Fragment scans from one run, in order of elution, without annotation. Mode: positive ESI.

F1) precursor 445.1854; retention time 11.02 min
[57.0551]=7 [71.0611]=10 [73.0311]=26 [91.0660]=27 [119.1131]=7 [132.9411]=16 [139.0910]=6 [140.0990]=4 [147.0170]=4 [149.0401]=25 [166.9570]=20 [185.0811]=11 [186.1210]=8 [203.1140]=53 [204.0650]=32 [223.1030]=7 [225.0220]=10 [239.0280]=6 [324.9330]=8 [341.0310]=16 [358.9450]=100 [429.0970]=5

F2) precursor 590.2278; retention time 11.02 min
[88.0220]=9 [119.0551]=10 [123.1670]=3 [142.0520]=100 [201.9841]=3 [393.2671]=2 [449.3140]=6

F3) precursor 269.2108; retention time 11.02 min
[55.0381]=34 [56.9330]=8 [68.9811]=6 [70.9691]=2 [80.9640]=7 [85.0411]=4 [95.0611]=4 [99.0031]=100 [105.0540]=3 [109.1060]=3 [111.1141]=3 [121.1330]=4 [123.0620]=3 [125.0590]=2 [134.9120]=2 [137.0950]=2 [165.0291]=4 [209.0790]=3 [213.2190]=2 [223.0820]=2 [251.1311]=5

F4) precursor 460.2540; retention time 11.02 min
[73.1000]=21 [102.0710]=21 [119.0240]=50 [123.0050]=49 [149.0251]=59 [150.0811]=24 [167.0720]=39 [184.1481]=19 [216.0470]=77 [221.0680]=37 [222.0800]=53 [225.0520]=72 [225.9700]=57 [228.0580]=25 [239.0350]=57 [239.8911]=22 [240.2090]=22 [246.1461]=100 [298.9540]=18 [299.2800]=26 [300.1390]=58 [360.0570]=22

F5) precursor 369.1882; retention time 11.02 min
[73.0270]=6 [85.0460]=5 [91.1210]=6 [101.0900]=3 [122.9940]=4 [149.0170]=91 [167.0260]=85 [202.9880]=2 [205.1020]=2 [225.0020]=6 [226.2200]=3 [280.9670]=11 [281.3130]=9 [282.9550]=5 [298.9770]=100 [299.7050]=2 [327.0960]=35 [351.1040]=2

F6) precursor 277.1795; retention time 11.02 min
[56.9070]=42 [58.0620]=37 [60.0710]=30 [95.0841]=24 [101.0360]=14 [125.0321]=20 [145.8451]=12 [160.0361]=23 [161.1441]=21 [162.1710]=32 [165.9591]=26 [167.1920]=13 [170.9631]=24 [177.0850]=21 [214.0590]=15 [216.0290]=17 [222.2771]=27 [232.2560]=15 [233.1640]=13 [236.1181]=100 [250.1901]=20 [260.1620]=35

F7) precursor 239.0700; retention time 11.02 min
[56.9891]=48 [58.9750]=17 [69.0240]=16 [71.0060]=17 [73.0230]=38 [81.0780]=15 [83.0290]=21 [89.1160]=23 [91.0440]=68 [95.1210]=30 [97.0371]=16 [105.0750]=42 [109.0920]=24 [111.1400]=16 [119.1281]=20 [123.1420]=34 [133.0990]=32 [162.9811]=22 [165.0761]=17 [179.0240]=24 [193.0341]=28 [221.0571]=100

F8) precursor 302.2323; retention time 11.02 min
[54.9300]=10 [56.9660]=6 [62.0480]=4 [66.9650]=10 [81.0540]=11 [95.0580]=4 [99.0370]=100 [102.0210]=43 [113.0360]=14 [123.0881]=21 [137.0251]=5 [141.0410]=9 [145.0110]=5 [155.9660]=5 [162.1140]=6 [163.0740]=12 [201.0620]=5 [202.0600]=21 [213.1151]=17 [267.1170]=3 [284.1050]=9 [285.0880]=9

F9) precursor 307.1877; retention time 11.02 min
[57.0090]=20 [58.9530]=20 [69.0370]=10 [81.0370]=10 [95.0521]=12 [97.0311]=14 [99.0120]=10 [105.0160]=11 [120.9641]=100 [135.0011]=12 [137.0231]=10 [148.9410]=15 [164.9751]=10 [177.0200]=10 [189.1610]=11 [213.0810]=60 [215.1380]=11 [229.2621]=11 [249.1790]=10 [261.0790]=12 [270.9831]=18 [289.1990]=45

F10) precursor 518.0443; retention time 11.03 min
[61.9421]=100 [81.0030]=11 [88.0450]=10 [123.1430]=19 [132.9941]=15 [183.9890]=10 [201.9480]=24 [216.1440]=14 [220.9960]=20 [224.9580]=24 [225.9370]=11 [240.0940]=11 [245.2811]=8 [284.3071]=13 [284.7020]=10 [335.2811]=15 [356.1620]=8 [392.9441]=9 [427.1551]=13 [444.2670]=8 [465.2180]=16 [501.5520]=9

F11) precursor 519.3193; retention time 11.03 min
[80.9771]=15 [102.0551]=55 [123.0980]=58 [158.8610]=11 [184.0881]=22 [202.0540]=46 [216.1320]=100 [284.2040]=15 [285.1940]=13 [291.2960]=22 [291.7120]=14 [298.1071]=11 [298.9510]=21 [367.2750]=10 [378.8360]=21 [391.6940]=32 [421.2440]=11 [426.3311]=13 [450.3851]=48 [453.1931]=33 [483.3840]=18 [485.3400]=42

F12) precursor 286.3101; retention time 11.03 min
[57.0110]=2 [69.0100]=3 [84.0531]=4 [84.9930]=2 [86.0751]=3 [111.9560]=4 [135.0470]=17 [143.0390]=3 [171.0250]=3 [172.9960]=3 [200.9810]=100 [268.2141]=2

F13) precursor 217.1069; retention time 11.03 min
[76.9980]=16 [95.0841]=100 [105.0640]=14 [121.0890]=3 [135.0680]=2 [140.9690]=32 [145.0020]=3 [149.1250]=3 [159.0600]=3 [161.1210]=3 [163.0250]=2 [177.1490]=3 [201.1341]=2 [203.1970]=2

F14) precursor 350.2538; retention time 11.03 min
[81.0741]=29 [84.0461]=20 [98.9980]=32 [102.0600]=18 [115.1310]=17 [121.0760]=20 [123.1481]=63 [133.0550]=39 [142.1621]=16 [143.0790]=100 [145.0051]=18 [147.1201]=26 [148.1620]=22 [158.9770]=22 [171.0960]=98 [184.1430]=42 [202.1111]=68 [216.1471]=50 [227.0180]=16 [243.0060]=15 [245.1780]=15 [332.3280]=22

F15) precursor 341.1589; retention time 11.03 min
[54.9631]=7 [57.0090]=4 [72.9980]=47 [81.0410]=5 [83.0171]=3 [85.0111]=5 [91.0260]=54 [99.0360]=49 [121.0060]=3 [123.1401]=6 [133.0540]=17 [137.0690]=3 [165.0121]=8 [177.0060]=100 [191.1111]=2 [192.9671]=2 [209.1821]=2 [267.1731]=2 [285.1291]=2 [295.1590]=3 [323.0570]=7 [324.9141]=19

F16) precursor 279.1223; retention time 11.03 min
[56.9930]=13 [68.9971]=2 [80.9581]=2 [87.0700]=3 [133.0480]=6 [148.9191]=100 [219.1000]=3

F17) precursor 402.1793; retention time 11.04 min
[99.0230]=39 [100.0761]=17 [102.0951]=23 [123.1250]=36 [149.0251]=17 [149.9100]=18 [166.9840]=17 [202.1711]=36 [216.1660]=15 [221.0750]=38 [223.1100]=70 [225.0231]=52 [227.0000]=100 [239.0110]=18 [240.8690]=20 [241.1770]=20 [284.7910]=26 [295.1120]=15 [297.0890]=52 [299.1561]=21 [301.0920]=27 [313.0490]=21

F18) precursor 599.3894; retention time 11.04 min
[84.0920]=3 [102.0620]=12 [118.9790]=3 [123.0980]=9 [124.0360]=3 [166.1601]=6 [183.9820]=13 [216.2120]=16 [235.1040]=3 [246.0531]=3 [285.1080]=5 [287.9370]=3 [298.3030]=19 [324.1170]=3 [385.2100]=17 [416.2001]=3 [448.1430]=3 [459.1601]=3 [468.8430]=3 [470.7880]=3 [549.4830]=3 [599.3930]=100

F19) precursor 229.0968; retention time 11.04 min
[54.8910]=32 [56.9810]=9 [66.9731]=13 [68.9900]=37 [81.0380]=15 [83.0601]=19 [84.0930]=8 [88.0510]=9 [93.1280]=8 [95.1270]=30 [96.1200]=17 [100.0601]=100 [105.0400]=7 [108.0471]=47 [108.9920]=15 [110.0910]=8 [114.0431]=19 [115.0570]=22 [123.0000]=8 [151.0440]=11 [176.1060]=9 [211.1030]=9

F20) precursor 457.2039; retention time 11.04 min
[103.1281]=13 [119.0651]=28 [121.0910]=21 [123.0441]=100 [124.1081]=13 [133.0600]=55 [136.9461]=24 [143.1830]=16 [184.0601]=30 [199.9330]=22 [201.9760]=32 [203.0560]=16 [237.2131]=16 [247.0930]=20 [267.1500]=21 [268.9450]=20 [273.0660]=14 [277.2020]=14 [316.2430]=13 [335.1060]=26 [357.2101]=17 [439.2740]=44

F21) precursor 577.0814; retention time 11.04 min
[102.0411]=48 [103.9891]=100 [123.0760]=42 [133.1190]=39 [149.0411]=30 [184.0870]=31 [202.0030]=37 [221.0481]=24 [239.0541]=27 [264.9460]=16 [284.2171]=31 [284.6841]=19 [299.0900]=23 [325.6941]=42 [326.2910]=16 [355.2380]=20 [376.1660]=33 [426.3421]=28 [435.3960]=19 [476.8630]=59 [477.5261]=21 [485.5001]=17

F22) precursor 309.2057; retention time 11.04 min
[54.9301]=3 [57.0051]=17 [58.9351]=100 [81.0760]=10 [85.1040]=4 [99.1251]=4 [102.1111]=9 [117.0081]=7 [123.1090]=37 [127.1541]=4 [136.9480]=4 [139.0191]=4 [143.0161]=6 [144.9600]=8 [163.1350]=5 [184.0710]=5 [202.0740]=19 [207.1060]=4 [213.0320]=5 [263.1380]=4 [273.1490]=4 [291.1640]=9

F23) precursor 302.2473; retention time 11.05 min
[56.9090]=13 [67.0240]=19 [69.0690]=7 [81.0971]=16 [85.0890]=19 [93.0600]=7 [95.1110]=17 [99.0510]=100 [102.0210]=82 [105.0621]=6 [107.0510]=6 [113.1350]=17 [123.1260]=33 [141.1820]=7 [162.0720]=11 [163.0040]=11 [170.0771]=9 [201.2021]=9 [202.1290]=18 [213.1900]=18 [284.0500]=9 [285.0441]=11

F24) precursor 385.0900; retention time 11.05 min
[73.0521]=27 [91.0400]=24 [98.9680]=21 [123.0451]=17 [148.9461]=26 [167.0060]=25 [221.1880]=29 [223.0910]=52 [224.9740]=70 [226.0600]=53 [227.0081]=100 [228.9400]=16 [239.0441]=50 [240.9221]=24 [241.2541]=26 [297.1011]=17 [298.2140]=22 [299.2330]=16 [300.9670]=29 [327.1690]=21 [331.3281]=21 [341.1230]=21

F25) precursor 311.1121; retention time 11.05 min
[56.9660]=8 [69.0070]=5 [73.0710]=21 [81.0740]=4 [83.0730]=4 [85.1200]=5 [95.0370]=4 [97.0450]=5 [109.0980]=4 [111.0520]=3 [123.0810]=4 [133.0370]=5 [137.0820]=4 [147.0311]=6 [221.0600]=75 [222.9981]=4 [225.0571]=50 [226.9620]=7 [237.1450]=3 [239.1001]=100 [251.0920]=10 [293.0560]=6

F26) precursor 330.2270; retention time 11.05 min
[56.9911]=14 [69.0020]=13 [81.0661]=30 [84.0590]=11 [85.0130]=35 [91.0721]=100 [95.0660]=13 [98.9750]=35 [102.0680]=13 [109.0940]=13 [115.1340]=49 [123.1111]=60 [149.0370]=68 [195.1760]=12 [202.0341]=12 [221.0110]=9 [223.0060]=33 [239.2350]=10 [241.0690]=23 [271.2081]=17 [295.1620]=17 [312.2010]=11

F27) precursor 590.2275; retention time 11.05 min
[87.9270]=12 [119.0631]=11 [123.0250]=11 [142.0401]=100 [148.9950]=13 [165.0010]=11 [239.1351]=21 [284.1610]=10 [297.1890]=9 [298.9611]=16 [327.1820]=12 [387.3470]=9 [475.0770]=11 [497.2690]=9 [517.5440]=12 [528.2760]=9 [531.1281]=9 [533.0301]=14 [545.2770]=12 [559.3521]=13 [569.4091]=10 [572.8980]=17

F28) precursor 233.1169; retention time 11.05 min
[54.9390]=52 [56.9531]=88 [58.9861]=55 [69.0211]=67 [83.0611]=61 [107.0081]=31 [109.0851]=51 [119.1450]=44 [121.0170]=39 [123.0950]=31 [130.9900]=30 [133.0940]=37 [135.0920]=50 [145.0691]=58 [149.0300]=75 [159.0101]=72 [173.2120]=70 [176.9730]=35 [186.9980]=62 [191.0420]=41 [204.8291]=32 [215.1100]=100

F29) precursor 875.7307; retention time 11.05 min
[80.9490]=6 [296.6891]=4 [337.1340]=4 [386.0341]=6 [429.0700]=4 [440.3360]=5 [449.3070]=100 [449.7480]=20 [463.1860]=4 [527.7460]=4 [550.8931]=4 [557.8090]=4 [559.4370]=4 [571.3840]=7 [572.7340]=5 [587.3071]=5 [640.5940]=5 [653.3990]=7 [693.7420]=4 [721.8000]=10 [748.3100]=5 [858.1240]=5

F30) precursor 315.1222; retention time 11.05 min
[54.9821]=22 [57.0120]=19 [81.0120]=18 [85.1091]=9 [91.0171]=64 [92.0471]=37 [93.0611]=10 [102.0630]=18 [121.0051]=16 [123.0900]=13 [133.0381]=10 [139.0531]=31 [148.9430]=100 [149.9031]=9 [150.9680]=17 [185.1610]=14 [187.1130]=24 [202.2250]=10 [203.0600]=35 [225.0260]=11 [225.9540]=12 [255.1640]=10

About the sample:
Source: Homo sapiens
Instrument: Orbitrap Eclipse
Material: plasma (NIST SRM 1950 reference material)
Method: MS/MS in quadrupole linear ion trap
Title: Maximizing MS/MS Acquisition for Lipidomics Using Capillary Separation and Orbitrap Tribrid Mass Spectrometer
